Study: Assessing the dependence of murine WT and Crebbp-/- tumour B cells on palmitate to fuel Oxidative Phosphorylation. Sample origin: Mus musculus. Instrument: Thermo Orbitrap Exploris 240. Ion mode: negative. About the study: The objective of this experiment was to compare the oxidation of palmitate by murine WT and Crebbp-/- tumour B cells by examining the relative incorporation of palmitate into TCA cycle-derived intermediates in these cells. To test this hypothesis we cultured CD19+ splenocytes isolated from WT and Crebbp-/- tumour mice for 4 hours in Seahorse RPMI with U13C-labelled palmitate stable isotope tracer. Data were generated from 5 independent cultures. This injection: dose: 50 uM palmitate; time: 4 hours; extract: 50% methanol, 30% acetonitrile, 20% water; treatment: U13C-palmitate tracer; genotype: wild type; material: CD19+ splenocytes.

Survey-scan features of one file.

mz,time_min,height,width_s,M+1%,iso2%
127.051,15.00,3.3e4,183,-,-
505.834,15.01,1.0e5,8,-,-
694.757,15.01,8.2e4,8,-,-
384.876,15.01,8.0e4,8,-,-
608.790,15.01,7.5e4,5,-,-
482.829,15.01,7.3e4,8,-,-
674.779,15.01,6.0e4,10,-,-
621.796,15.01,5.7e4,10,-,-
417.862,15.01,5.2e4,7,-,-
591.803,15.01,5.1e4,9,-,-
820.720,15.01,4.7e4,6,-,-
644.785,15.01,4.7e4,8,-,-
104.054,15.01,4.0e4,24,-,-
93.001,15.03,1.4e5,617,-,-
555.807,15.03,8.4e4,8,-,-
800.723,15.03,7.8e4,8,-,-
726.747,15.03,7.0e4,5,-,-
714.753,15.03,6.4e4,9,67,-
697.767,15.03,6.1e4,5,-,-
747.740,15.03,5.7e4,6,-,-
822.720,15.03,5.0e4,6,-,-
420.864,15.03,3.3e4,7,-,-
91.022,15.04,5.8e5,22,-,-
641.776,15.04,1.1e5,8,-,-
702.759,15.04,7.7e4,6,-,-
773.403,15.04,4.8e4,6,-,-
717.763,15.04,4.5e4,6,-,-
202.952,15.06,2.9e5,4,-,-
105.038,15.06,7.0e4,392,-,-
100.004,15.06,5.4e4,7,-,-
354.892,15.06,3.4e4,11,-,-
745.431,15.08,3.9e4,5,-,-
217.066,15.08,3.8e4,14,-,-
873.713,15.09,1.3e5,16,-,-
682.124,15.09,8.0e4,6,-,-
118.952,15.09,6.3e4,5,-,-
109.041,15.11,3.1e5,4,-,-
176.976,15.11,2.6e5,5,-,-
95.025,15.11,1.6e5,4,-,-
97.041,15.11,8.4e4,36,-,-
165.058,15.11,8.4e4,18,-,-
803.245,15.11,7.7e4,9,-,-
725.108,15.11,6.7e4,11,-,-
220.179,15.11,6.1e4,19,-,-
817.398,15.12,2.6e5,10,-,-
895.368,15.12,2.2e5,13,-,-
767.749,15.12,1.5e5,22,-,-
74.991,15.12,9.2e4,175,-,-
134.986,15.12,7.7e4,7,-,-
697.441,15.12,7.4e4,5,-,-
74.962,15.12,6.6e4,6,-,-
732.759,15.12,6.4e4,8,-,-
788.089,15.14,1.9e5,20,-,-
825.060,15.14,1.8e5,15,-,-
91.637,15.14,1.5e5,8,-,-
823.410,15.14,1.5e5,17,-,-
750.263,15.14,1.0e5,12,-,-
83.724,15.14,9.3e4,4,-,-
130.087,15.14,9.0e4,782,-,-
400.884,15.14,7.2e4,11,-,-
81.046,15.15,5.4e5,65,-,-
686.777,15.15,2.2e5,16,-,-
181.009,15.15,1.6e5,6,-,-
732.426,15.15,1.4e5,10,-,-
610.824,15.15,1.2e5,13,-,-
719.429,15.15,1.1e5,8,-,-
146.025,15.15,9.7e4,12,-,-
87.020,15.15,9.0e4,7,-,-
640.791,15.15,7.2e4,6,-,-
860.047,15.17,5.9e5,18,-,-
440.886,15.17,2.7e5,6,-,-
738.113,15.17,2.7e5,9,-,-
752.767,15.17,2.3e5,18,-,-
789.738,15.17,1.9e5,21,76,-
347.880,15.17,1.1e5,5,-,-
473.859,15.17,9.2e4,10,-,-
184.962,15.17,8.8e4,10,-,-
895.703,15.17,8.5e4,18,-,-
622.316,15.17,7.3e4,6,-,-
747.089,15.17,7.2e4,9,-,-
176.976,15.18,6.3e5,12,-,-
270.942,15.18,5.9e5,10,-,-
877.707,15.18,5.0e5,19,-,-
813.734,15.18,3.7e5,19,-,-
389.877,15.18,3.2e5,10,-,-
704.106,15.18,2.7e5,17,-,-
580.312,15.18,2.4e5,13,-,-
136.983,15.18,2.3e5,13,-,-
454.352,15.18,2.2e5,9,-,-
190.955,15.18,2.2e5,12,-,-
830.737,15.18,2.1e5,8,84,-
102.990,15.18,2.1e5,9,-,-
482.871,15.18,2.0e5,12,-,-
754.751,15.18,1.9e5,17,-,-
648.118,15.18,1.8e5,17,-,-
833.744,15.18,1.5e5,22,-,-
303.909,15.18,1.5e5,8,-,-
100.217,15.18,1.5e5,5,-,-
73.726,15.18,1.4e5,6,-,-
79.863,15.18,1.4e5,10,-,-
803.404,15.18,1.2e5,8,-,-
485.854,15.18,1.2e5,12,40,-
150.962,15.18,1.1e5,7,-,-
326.930,15.18,1.1e5,8,-,-
124.040,15.18,1.1e5,494,-,-
269.958,15.18,1.0e5,9,-,-
147.963,15.18,7.3e4,13,-,-
310.935,15.20,6.2e5,7,-,-
789.404,15.20,6.1e5,20,-,-
376.907,15.20,5.5e5,7,-,-
242.948,15.20,5.4e5,12,-,-
844.720,15.20,5.3e5,22,32,-
246.942,15.20,5.2e5,12,-,-
416.899,15.20,4.6e5,7,-,-
696.779,15.20,4.6e5,21,-,-
686.276,15.20,3.9e5,11,-,-
643.797,15.20,3.9e5,10,-,-
758.753,15.20,3.3e5,12,-,-
560.816,15.20,3.0e5,9,-,-
182.989,15.20,3.0e5,11,-,-
400.885,15.20,2.8e5,12,-,-
187.955,15.20,2.8e5,9,-,-
782.077,15.20,2.7e5,6,-,-
633.294,15.20,2.7e5,12,64,-
739.258,15.20,2.6e5,8,66,-
739.428,15.20,2.3e5,12,74,-
792.241,15.20,2.3e5,11,-,-
256.927,15.20,2.2e5,9,-,-
82.975,15.20,2.2e5,12,-,-
864.718,15.20,2.1e5,12,-,-
71.011,15.20,1.9e5,18,-,-
795.415,15.20,1.9e5,17,-,-
399.884,15.20,1.9e5,6,-,-
82.974,15.20,1.8e5,10,-,-
825.393,15.20,1.8e5,16,-,-
537.832,15.20,1.7e5,13,-,-
164.978,15.20,1.6e5,11,-,-
296.919,15.20,1.6e5,12,-,-
388.887,15.20,1.5e5,9,-,-
408.883,15.20,1.5e5,9,-,-
253.927,15.20,1.5e5,13,-,-
226.928,15.20,1.5e5,14,-,-
282.940,15.20,1.4e5,11,-,-
246.898,15.20,1.4e5,13,-,-
676.112,15.20,1.4e5,8,-,-
99.006,15.20,1.3e5,12,-,-
768.084,15.20,1.3e5,13,-,-
158.944,15.20,1.1e5,15,-,-
227.948,15.20,1.1e5,9,-,-
84.991,15.20,9.9e4,15,-,-
244.963,15.20,9.6e4,11,-,-
851.403,15.20,9.4e4,8,-,-
333.899,15.20,9.2e4,18,-,-
76.198,15.20,8.9e4,18,-,-
458.826,15.20,8.6e4,9,-,-
110.216,15.20,7.4e4,8,-,-
732.091,15.21,6.2e5,14,-,-
652.789,15.21,6.2e5,11,-,-
802.740,15.21,5.5e5,22,-,-
719.263,15.21,4.1e5,12,83,-
838.056,15.21,4.1e5,21,-,-
749.761,15.21,3.5e5,20,-,-
293.920,15.21,3.3e5,6,-,-
855.725,15.21,3.1e5,14,-,-
124.002,15.21,3.1e5,16,-,-
100.002,15.21,2.9e5,10,-,-
825.227,15.21,2.7e5,16,-,-
359.891,15.21,2.6e5,10,-,-
568.832,15.21,2.6e5,9,-,-
746.755,15.21,2.5e5,13,-,-
154.994,15.21,2.3e5,12,-,-
168.962,15.21,2.2e5,13,-,-
655.289,15.21,2.1e5,11,77,-
165.973,15.21,2.1e5,6,-,-
420.864,15.21,2.0e5,8,-,-
83.725,15.21,1.7e5,10,-,-
816.083,15.21,1.7e5,11,-,-
860.381,15.21,1.6e5,17,116,-
495.841,15.21,1.6e5,9,-,-
291.895,15.21,1.4e5,9,-,-
705.797,15.21,1.3e5,14,-,-
171.960,15.21,1.3e5,10,-,-
730.786,15.21,1.3e5,7,-,-
73.976,15.21,1.1e5,17,-,-
183.984,15.21,1.1e5,14,-,-
182.923,15.21,9.4e4,8,-,-
81.991,15.21,8.3e4,7,-,-
86.972,15.21,5.5e4,8,-,-
754.082,15.23,5.8e5,20,-,-
73.030,15.23,5.4e5,190,-,-
228.924,15.23,5.3e5,11,-,-
707.770,15.23,5.2e5,17,-,-
356.904,15.23,4.4e5,10,-,-
767.413,15.23,4.4e5,20,-,-
663.806,15.23,3.4e5,7,-,-
334.883,15.23,3.0e5,11,-,-
769.770,15.23,3.0e5,7,-,-
334.886,15.23,2.6e5,10,-,-
294.895,15.23,2.5e5,11,-,-
294.893,15.23,2.5e5,11,-,-
579.824,15.23,2.5e5,7,-,-
897.703,15.23,2.3e5,14,-,-
719.095,15.23,2.2e5,11,-,-
188.934,15.23,2.1e5,11,-,-
431.868,15.23,2.0e5,11,-,-
711.433,15.23,1.8e5,20,-,-
694.807,15.23,1.5e5,11,-,-
315.402,15.23,1.5e5,11,-,-
145.963,15.23,1.4e5,16,-,-
73.726,15.23,1.4e5,5,-,-
758.778,15.23,1.4e5,13,-,-
266.929,15.23,1.4e5,17,-,-
810.071,15.23,1.3e5,17,-,-
789.779,15.23,1.3e5,10,-,-
268.915,15.23,1.3e5,11,-,-
838.725,15.23,1.2e5,10,-,-
668.785,15.23,1.1e5,18,-,-
205.966,15.23,1.1e5,6,-,-
761.254,15.23,1.1e5,18,-,-
586.817,15.23,9.1e4,9,-,-
419.867,15.23,8.7e4,6,-,-
224.999,15.23,8.3e4,10,-,-
164.964,15.24,6.3e5,12,-,-
590.814,15.24,5.8e5,9,-,-
760.751,15.24,5.4e5,20,-,-
162.956,15.24,4.2e5,12,-,-
666.280,15.24,4.1e5,20,73,-
674.797,15.24,3.7e5,10,-,-
560.316,15.24,3.4e5,15,-,-
270.929,15.24,3.0e5,11,-,-
621.815,15.24,2.5e5,15,-,-
800.770,15.24,2.2e5,9,-,-
754.417,15.24,2.2e5,16,-,-
780.762,15.24,2.2e5,21,-,-
91.637,15.24,2.1e5,9,-,-
526.841,15.24,2.1e5,8,-,-
727.779,15.24,1.9e5,15,-,-
335.398,15.24,1.7e5,9,-,-
878.208,15.24,1.6e5,11,60,-
527.330,15.24,1.5e5,6,-,-
811.761,15.24,1.5e5,10,-,-
710.118,15.24,1.5e5,6,-,-
652.815,15.24,1.3e5,9,-,-
602.307,15.24,1.2e5,13,-,-
462.868,15.24,1.2e5,12,-,-
719.430,15.24,1.1e5,6,-,-
808.754,15.24,1.1e5,21,-,-
546.811,15.24,1.0e5,12,-,-
773.434,15.24,8.4e4,22,-,-
246.981,15.24,7.5e4,9,-,-
70.311,15.24,6.9e4,16,-,-
644.299,15.24,5.8e4,9,-,-
163.963,15.26,5.8e5,13,-,-
295.405,15.26,4.9e5,10,-,-
613.298,15.26,3.7e5,17,-,-
162.964,15.26,3.1e5,10,-,-
167.961,15.26,2.8e5,14,-,-
115.001,15.26,2.6e5,19,-,-
717.445,15.26,2.5e5,8,-,-
760.094,15.26,2.3e5,12,-,-
683.774,15.26,2.3e5,15,88,-
822.752,15.26,1.9e5,11,-,-
702.791,15.26,1.8e5,7,-,-
803.069,15.26,1.6e5,21,-,-
362.891,15.26,1.5e5,13,-,-
286.891,15.26,1.4e5,10,-,-
732.429,15.26,1.2e5,12,-,-
387.878,15.26,1.2e5,16,-,-
94.030,15.26,1.1e5,16,-,-
438.865,15.26,1.1e5,9,-,-
374.890,15.26,1.1e5,11,-,-
332.901,15.26,1.0e5,15,-,-
83.014,15.26,1.0e5,4,-,-
468.855,15.26,1.0e5,8,-,-
814.236,15.26,1.0e5,19,98,-
163.994,15.26,8.5e4,14,-,-
126.056,15.26,8.1e4,16,-,-
352.862,15.26,8.1e4,12,-,-
886.726,15.26,7.7e4,10,-,-
373.885,15.26,6.2e4,6,-,-
716.788,15.27,2.3e5,10,-,-
866.716,15.27,2.1e5,23,-,-
774.749,15.27,1.7e5,10,-,-
747.788,15.27,1.5e5,12,-,-
792.741,15.27,1.5e5,14,-,-
801.428,15.27,9.8e4,13,-,-
264.908,15.27,7.6e4,9,-,-
772.245,15.29,2.3e5,8,-,-
689.452,15.29,2.2e5,5,-,-
180.926,15.29,2.1e5,14,-,-
845.392,15.29,1.2e5,17,-,-
168.057,15.29,6.3e4,52,-,-
759.760,15.29,4.6e4,5,-,-
873.377,15.31,4.2e5,18,-,-
724.773,15.31,3.0e5,21,-,-
580.813,15.31,1.7e5,24,-,-
116.035,15.31,1.0e5,8,-,-
852.719,15.32,1.3e5,21,-,-
200.957,15.32,1.1e5,24,-,-
845.222,15.32,9.8e4,8,-,-
844.077,15.32,7.0e4,5,-,-
732.760,15.32,6.4e4,5,-,-
281.249,15.32,5.7e4,37,-,-
838.392,15.34,1.8e5,19,-,-
140.025,15.34,6.1e4,28,-,-
100.988,15.35,9.7e4,6,-,-
694.759,15.37,5.8e4,8,-,-
211.010,15.37,4.4e4,23,-,-
808.059,15.38,1.1e5,6,-,-
843.381,15.38,7.7e4,7,-,-
730.098,15.38,5.4e4,4,-,-
515.831,15.38,5.3e4,5,-,-
396.861,15.38,4.7e4,6,-,-
98.025,15.40,4.3e5,184,-,-
799.725,15.40,1.5e5,6,31,-
830.050,15.40,1.2e5,5,-,-
794.729,15.40,8.6e4,6,-,-
865.371,15.40,6.3e4,6,-,-
568.813,15.40,4.6e4,6,-,-
336.888,15.40,3.9e4,5,-,-
588.794,15.40,3.7e4,5,-,-
858.043,15.40,3.7e4,5,-,-
505.834,15.40,3.4e4,4,-,-
81.046,15.41,4.8e5,70,-,-
726.748,15.41,2.7e5,6,-,-
693.761,15.41,2.3e5,6,-,-
688.764,15.41,1.5e5,5,-,-
832.712,15.41,1.4e5,6,-,-
724.086,15.41,1.3e5,6,-,-
759.407,15.41,1.0e5,6,-,-
715.755,15.41,9.5e4,6,48,-
609.792,15.41,8.8e4,6,-,-
768.739,15.41,8.8e4,5,-,-
852.709,15.41,8.7e4,4,-,-
821.721,15.41,7.8e4,6,-,-
757.748,15.41,7.3e4,6,-,-
737.418,15.41,6.9e4,9,-,-
810.731,15.41,6.2e4,8,-,-
250.037,15.41,5.1e4,14,-,-
503.823,15.41,4.8e4,7,-,-
134.986,15.41,4.5e4,6,-,-
835.374,15.41,4.4e4,4,-,-
874.702,15.41,3.8e4,5,-,-
673.766,15.43,3.5e5,6,-,-
620.783,15.43,3.1e5,7,-,-
640.779,15.43,2.4e5,6,25,-
567.801,15.43,2.3e5,7,-,-
587.798,15.43,2.0e5,5,-,-
779.730,15.43,1.8e5,6,-,-
746.742,15.43,1.8e5,5,35,-
662.774,15.43,1.4e5,6,-,-
461.837,15.43,1.2e5,7,-,-
409.356,15.43,9.4e4,6,65,-
704.765,15.43,7.2e4,7,-,-
534.815,15.43,6.7e4,5,-,-
621.285,15.43,6.2e4,5,-,-
727.250,15.43,6.2e4,5,-,-
651.784,15.43,5.5e4,4,-,-
860.697,15.43,5.0e4,4,-,-
641.281,15.43,4.8e4,4,121,-
344.876,15.43,4.3e4,5,-,-
694.263,15.43,4.3e4,5,-,-
375.869,15.44,5.2e5,7,-,-
840.699,15.44,4.1e5,7,-,-
734.735,15.44,3.1e5,6,-,-
681.753,15.44,1.7e5,5,-,-
595.785,15.44,1.3e5,5,28,-
648.766,15.44,1.1e5,6,-,-
787.717,15.44,9.3e4,7,-,-
754.730,15.44,8.8e4,5,-,-
701.747,15.44,8.7e4,6,51,-
795.703,15.44,8.1e4,4,-,-
342.883,15.44,8.0e4,7,-,-
606.788,15.44,6.1e4,5,-,-
668.763,15.44,5.5e4,5,-,-
376.370,15.44,4.1e4,5,-,-
450.841,15.44,4.0e4,7,-,-
397.858,15.44,4.0e4,7,-,-
356.872,15.44,3.9e4,7,-,-
729.410,15.44,3.8e4,4,-,-
355.873,15.46,6.0e5,7,-,-
456.834,15.46,5.4e5,7,-,-
628.770,15.46,4.8e5,7,13,-
522.806,15.46,4.4e5,7,-,-
116.929,15.46,4.1e5,4,-,-
562.799,15.46,2.5e5,7,-,-
575.788,15.46,1.8e5,4,-,-
636.757,15.46,1.4e5,5,-,-
689.739,15.46,1.3e5,5,-,-
742.722,15.46,1.0e5,4,-,-
709.735,15.46,9.6e4,4,-,-
670.760,15.46,9.2e4,5,-,-
603.771,15.46,9.0e4,4,-,-
302.891,15.46,8.1e4,5,-,-
656.752,15.46,7.4e4,5,-,-
678.748,15.46,5.4e4,4,-,-
363.860,15.47,3.2e5,6,-,-
644.744,15.47,3.1e5,5,-,-
856.673,15.47,2.2e5,5,-,-
383.856,15.47,2.0e5,6,-,-
